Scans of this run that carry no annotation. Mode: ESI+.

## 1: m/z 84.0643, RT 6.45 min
M/Z  RelativeIntensity
56.0502  100
67.0548  3
69.0577  2

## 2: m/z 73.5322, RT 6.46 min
M/Z  RelativeIntensity
56.0502  100
57.0343  46
57.0706  12
67.4311  6
71.0882  5

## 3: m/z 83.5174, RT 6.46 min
M/Z  RelativeIntensity
51.5119  20
56.0501  100
56.8307  21
59.2658  20
71.2425  51

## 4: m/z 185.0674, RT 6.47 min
M/Z  RelativeIntensity
56.9655  7
84.9601  100
91.0546  53
97.9918  3
102.9704  16
114.9565  3
116.9719  6
117.9799  3
120.9810  3
123.0279  3
125.9864  10
134.0123  3
143.9966  17
153.0459  5
162.0071  15
162.0514  12
167.0126  3
171.0568  6

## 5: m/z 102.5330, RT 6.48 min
M/Z  RelativeIntensity
51.0059  2
56.9655  100
70.0131  13
79.0184  43
88.0237  24

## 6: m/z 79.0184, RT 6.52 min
M/Z  RelativeIntensity
52.1104  5
54.1785  5
56.7863  5
60.9361  5
61.0113  25
63.9984  55
79.0217  100

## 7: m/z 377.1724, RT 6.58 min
M/Z  RelativeIntensity
56.9657  3
69.0969  4
92.0712  3
179.0025  3
272.8640  4
292.9030  5
294.8993  18
310.9149  7
312.9109  49
317.9168  4
330.9206  17
335.9273  15
377.1692  100

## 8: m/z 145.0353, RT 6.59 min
M/Z  RelativeIntensity
60.9871  3
62.9297  12
78.9976  6
84.9601  4
97.0080  11
103.9559  4
104.0088  4
120.0241  3
121.9662  31
122.0193  100
140.0296  3
145.0350  23

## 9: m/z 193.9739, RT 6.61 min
M/Z  RelativeIntensity
56.9655  3
58.0658  26
107.0493  18
135.0440  100
152.9469  3
170.9573  3
176.0705  4
179.1062  2

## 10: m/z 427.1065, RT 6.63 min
M/Z  RelativeIntensity
56.9655  12
59.0498  7
84.9601  15
95.0495  3
105.0337  100
163.0753  20
172.1078  2
179.0014  8
197.0119  39
215.0218  14
220.0279  8
232.9286  5
381.0994  11
399.1095  10
427.1055  82

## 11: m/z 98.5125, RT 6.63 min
M/Z  RelativeIntensity
56.0502  2
56.9655  100
57.0454  2
70.0657  5

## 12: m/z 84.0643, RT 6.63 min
M/Z  RelativeIntensity
56.0502  100
70.8452  7

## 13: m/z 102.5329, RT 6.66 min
M/Z  RelativeIntensity
56.9655  100
69.9366  14
70.0131  14
79.0183  46
88.0236  22

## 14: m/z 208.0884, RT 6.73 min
M/Z  RelativeIntensity
56.9654  3
84.9601  100
102.9705  15
120.9808  4
125.9862  19
143.9967  25
162.0071  2
167.0126  10
184.9692  2

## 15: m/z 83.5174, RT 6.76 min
M/Z  RelativeIntensity
56.0504  100
61.9351  30

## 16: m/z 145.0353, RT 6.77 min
M/Z  RelativeIntensity
60.9872  3
62.9297  18
78.9975  6
84.9601  5
97.0079  14
103.9559  4
104.0088  4
121.9662  41
122.0193  100
140.0297  3
145.0352  24

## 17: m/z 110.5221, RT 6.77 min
M/Z  RelativeIntensity
56.9655  9
60.0451  6
69.0452  4
72.9376  6
77.9992  13
79.0184  4
87.0044  100
88.0046  21
88.0235  11
90.9481  5
96.0097  11
97.0098  11
97.0287  3
99.0138  7

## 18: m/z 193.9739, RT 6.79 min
M/Z  RelativeIntensity
58.0658  24
107.0493  17
135.0440  100
152.9474  3
170.9573  3
176.0705  3

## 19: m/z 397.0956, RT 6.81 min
M/Z  RelativeIntensity
56.9655  17
65.0392  3
91.0546  100
129.0224  2
131.0377  5
149.0483  9
197.0119  7
235.0639  3
253.0744  21
271.0850  9
276.0902  5
279.0537  12
294.1017  2
297.0640  24
302.0696  6
313.0381  2
320.0802  6
397.0952  21

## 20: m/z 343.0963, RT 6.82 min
M/Z  RelativeIntensity
56.9655  61
105.0337  21
129.0223  10
131.0379  18
147.0327  12
149.0484  38
163.0753  13
167.0589  8
179.0012  8
197.0120  26
235.0630  11
253.0743  86
271.0847  31
276.0901  18
279.0535  58
297.0639  100
302.0694  29
320.0797  25

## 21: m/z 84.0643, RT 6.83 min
M/Z  RelativeIntensity
56.0502  100
57.0705  2
67.0548  4

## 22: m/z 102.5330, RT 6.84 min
M/Z  RelativeIntensity
56.9655  100
70.0131  9
79.0184  48
88.0235  23

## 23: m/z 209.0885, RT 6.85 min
M/Z  RelativeIntensity
56.9654  7
57.0706  3
69.0703  3
84.9601  100
85.9637  17
102.9706  16
107.0857  3
120.9808  3
125.9864  17
126.9896  6
143.9965  20
145.0003  11
167.0126  5
168.0162  3

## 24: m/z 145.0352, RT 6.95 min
M/Z  RelativeIntensity
62.9297  26
78.9975  6
84.9601  2
97.0078  11
103.9557  10
104.0090  4
121.9661  59
122.0193  100
140.0293  2
145.0350  26

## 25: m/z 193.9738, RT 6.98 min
M/Z  RelativeIntensity
58.0658  23
107.0493  17
135.0440  100
152.9472  2
170.9577  2
176.0705  3

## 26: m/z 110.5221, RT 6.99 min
M/Z  RelativeIntensity
56.9654  9
60.0451  6
68.9939  3
69.0454  4
72.9376  7
77.9993  13
79.0182  5
87.0044  100
88.0045  21
88.0234  10
90.9481  4
96.0096  12
97.0098  11
99.0138  9

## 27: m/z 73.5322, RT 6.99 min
M/Z  RelativeIntensity
56.0502  100
56.0582  16
57.0342  32
57.0706  12
60.9238  7

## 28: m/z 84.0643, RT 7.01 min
M/Z  RelativeIntensity
56.0502  100

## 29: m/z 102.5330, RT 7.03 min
M/Z  RelativeIntensity
56.9655  100
70.0131  10
79.0184  49
88.0234  25

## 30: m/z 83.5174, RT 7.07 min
M/Z  RelativeIntensity
56.0501  100
60.7146  24
66.2543  23

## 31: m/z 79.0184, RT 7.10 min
M/Z  RelativeIntensity
52.5975  4
61.0113  20
63.9984  52
71.6130  5
75.2226  4
79.0217  100

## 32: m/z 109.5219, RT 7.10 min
M/Z  RelativeIntensity
69.0453  3
72.9376  4
77.9992  12
86.0067  3
87.0044  100
90.9479  3
96.0096  12
98.0139  3

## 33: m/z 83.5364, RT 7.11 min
M/Z  RelativeIntensity
50.7474  19
53.4771  20
56.0501  100
71.6381  35

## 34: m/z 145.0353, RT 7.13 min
M/Z  RelativeIntensity
62.9297  41
78.9976  7
84.9602  6
97.0080  13
103.9558  12
104.0089  3
120.0238  3
121.9662  96
122.0193  100
140.0295  3
145.0349  29

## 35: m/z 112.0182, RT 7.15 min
M/Z  RelativeIntensity
56.9654  22
67.0546  5
68.0080  9
77.0134  29
89.0023  100
98.0073  51
112.0184  7

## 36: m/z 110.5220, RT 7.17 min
M/Z  RelativeIntensity
56.9655  8
60.0450  4
69.0453  5
72.9376  6
77.9992  13
79.0183  4
87.0044  100
88.0046  26
88.0235  9
90.9480  5
96.0096  11
97.0098  14
99.0140  10

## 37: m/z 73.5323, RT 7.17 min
M/Z  RelativeIntensity
54.9594  6
56.0502  100
57.0343  33
57.0706  9
63.2517  7

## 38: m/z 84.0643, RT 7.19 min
M/Z  RelativeIntensity
56.0502  100
57.0704  4

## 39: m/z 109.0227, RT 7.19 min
M/Z  RelativeIntensity
56.9653  11
67.0548  13
70.9423  3
77.0016  11
81.0704  5
82.0656  3
86.0068  100
89.0084  2
95.0121  10
98.0139  29
109.0223  18

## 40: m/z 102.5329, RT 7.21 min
M/Z  RelativeIntensity
56.9655  100
70.0131  12
79.0184  32
88.0236  17

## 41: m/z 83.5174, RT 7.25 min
M/Z  RelativeIntensity
52.5014  18
54.1057  19
56.0502  100
70.7921  22
73.0471  18

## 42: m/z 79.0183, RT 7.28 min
M/Z  RelativeIntensity
50.3690  4
59.1970  4
61.0113  18
62.0192  4
63.9984  43
67.8043  4
70.2581  23
77.0516  5
79.0217  100

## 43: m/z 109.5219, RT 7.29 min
M/Z  RelativeIntensity
69.9529  3
72.9376  3
77.9992  10
86.0068  2
87.0044  100
90.9481  2
96.0096  12
98.0140  4

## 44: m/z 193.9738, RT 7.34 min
M/Z  RelativeIntensity
58.0658  29
107.0494  21
135.0440  100
152.9470  3
170.9577  5
176.0701  3

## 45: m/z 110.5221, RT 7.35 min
M/Z  RelativeIntensity
56.9655  4
60.0450  3
69.0454  4
72.9376  6
77.9992  15
79.0184  3
87.0044  100
88.0046  25
88.0235  7
90.9481  4
96.0097  12
97.0098  15
99.0140  8

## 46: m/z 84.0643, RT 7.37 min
M/Z  RelativeIntensity
56.0502  100

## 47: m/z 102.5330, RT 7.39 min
M/Z  RelativeIntensity
56.9655  100
70.0132  12
79.0183  30
88.0237  15

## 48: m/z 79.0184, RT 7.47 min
M/Z  RelativeIntensity
61.0114  18
62.0191  5
63.9983  52
70.4189  5
79.0217  100

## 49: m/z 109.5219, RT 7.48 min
M/Z  RelativeIntensity
69.0453  2
72.9375  4
77.9991  16
86.0066  4
87.0044  100
90.9480  2
96.0096  12

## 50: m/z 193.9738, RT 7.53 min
M/Z  RelativeIntensity
58.0658  27
107.0493  20
135.0440  100
152.9467  4
170.9575  5
176.0697  5

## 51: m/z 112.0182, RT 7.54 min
M/Z  RelativeIntensity
56.9655  8
61.0403  6
68.0080  6
70.0656  5
77.0132  22
78.0368  3
84.0810  4
86.0183  5
89.0023  100
95.0243  8
98.0076  83
100.0139  6
107.0124  4
112.0182  20

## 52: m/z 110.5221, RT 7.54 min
M/Z  RelativeIntensity
56.9654  5
60.0450  3
69.0452  4
72.9375  7
77.9992  13
87.0044  100
88.0046  27
88.0234  5
90.0083  2
90.9479  5
96.0096  12
97.0098  16
99.0139  8

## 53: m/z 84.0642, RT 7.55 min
M/Z  RelativeIntensity
56.0502  100
67.0548  2

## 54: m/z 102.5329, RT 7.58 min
M/Z  RelativeIntensity
56.9655  100
70.0130  14
79.0184  38
88.0235  26

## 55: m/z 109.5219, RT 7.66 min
M/Z  RelativeIntensity
69.0453  2
70.0122  3
72.9376  6
77.9991  12
86.0068  3
87.0044  100
90.9481  3
96.0096  12
98.0137  6

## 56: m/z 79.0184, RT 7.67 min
M/Z  RelativeIntensity
57.3284  4
61.0114  24
62.0193  7
63.9984  67
65.3347  5
70.0294  25
79.0217  100

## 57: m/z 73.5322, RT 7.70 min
M/Z  RelativeIntensity
55.0550  8
56.0502  100
56.0583  13
57.0342  44
57.0704  11
63.9812  7
69.5404  97

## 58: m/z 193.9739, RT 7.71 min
M/Z  RelativeIntensity
58.0659  25
107.0493  18
135.0440  100
176.0703  3

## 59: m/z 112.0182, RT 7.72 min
M/Z  RelativeIntensity
56.0503  2
56.9655  10
62.0439  3
68.0082  2
70.0657  4
77.0132  13
84.0813  4
86.0185  4
86.8643  2
88.0047  5
89.0023  100
95.0133  2
95.0242  4
97.0099  3
98.0075  62
100.0289  4
107.0130  3
112.0181  17

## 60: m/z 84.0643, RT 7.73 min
M/Z  RelativeIntensity
55.0549  2
56.0502  100
67.0549  3

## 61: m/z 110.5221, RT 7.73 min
M/Z  RelativeIntensity
56.9655  5
69.0452  6
70.0406  2
72.9376  6
77.9992  11
87.0044  100
88.0046  46
90.9479  3
93.0450  3
96.0096  9
97.0098  25
99.0138  8

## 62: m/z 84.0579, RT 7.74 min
M/Z  RelativeIntensity
56.0502  100
84.0558  96

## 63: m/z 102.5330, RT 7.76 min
M/Z  RelativeIntensity
56.9655  100
70.0132  5
79.0183  49
88.0236  25

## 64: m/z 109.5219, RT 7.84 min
M/Z  RelativeIntensity
69.0452  4
72.9375  5
77.9992  14
86.0066  4
87.0044  100
90.9482  2
96.0096  11
98.0138  7

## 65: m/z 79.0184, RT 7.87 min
M/Z  RelativeIntensity
61.0113  25
63.9984  46
79.0217  100

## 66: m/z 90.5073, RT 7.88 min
M/Z  RelativeIntensity
70.0658  8
72.0813  100
73.0499  5

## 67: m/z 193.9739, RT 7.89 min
M/Z  RelativeIntensity
58.0658  28
107.0493  19
135.0441  100

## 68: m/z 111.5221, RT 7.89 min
M/Z  RelativeIntensity
56.9654  6
71.0429  20
88.0046  100
89.0024  49
97.0099  43
98.0075  36

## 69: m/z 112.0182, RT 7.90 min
M/Z  RelativeIntensity
56.0503  3
56.9657  3
77.0132  6
79.9971  7
84.0816  2
86.0185  3
89.0024  100
95.0242  7
98.0076  56
100.0116  3
101.0109  2
112.0182  25

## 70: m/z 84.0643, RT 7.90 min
M/Z  RelativeIntensity
55.0549  3
56.0502  100
67.0551  4

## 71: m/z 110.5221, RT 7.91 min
M/Z  RelativeIntensity
56.9654  3
69.0453  6
70.0405  3
70.0657  4
72.9376  6
77.9992  10
78.9994  4
79.0182  2
87.0044  100
88.0046  71
90.9481  5
93.0451  4
96.0096  10
97.0098  37
99.0138  8
106.0150  3

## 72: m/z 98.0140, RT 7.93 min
M/Z  RelativeIntensity
55.0550  5
56.9655  100
57.0455  17
70.0658  18

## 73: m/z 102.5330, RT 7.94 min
M/Z  RelativeIntensity
56.9655  100
70.0132  10
79.0183  30
88.0235  21

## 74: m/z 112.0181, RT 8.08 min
M/Z  RelativeIntensity
56.9654  2
70.0657  2
79.9968  3
88.0047  5
89.0023  100
98.0075  57
100.0119  5
101.0113  5
112.0181  29

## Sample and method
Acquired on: Q Exactive Plus
Run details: material: backyard soil; extract: methanol/dichloromethane/ethyl acetate/acetonitrile 1:1:1:1; state: NJ; setting: city; method: C18 reverse phase, positive mode, Q Exactive Plus
Data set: Universtiy of Oklahoma USA soils 2019
Tags: soil, citizen science
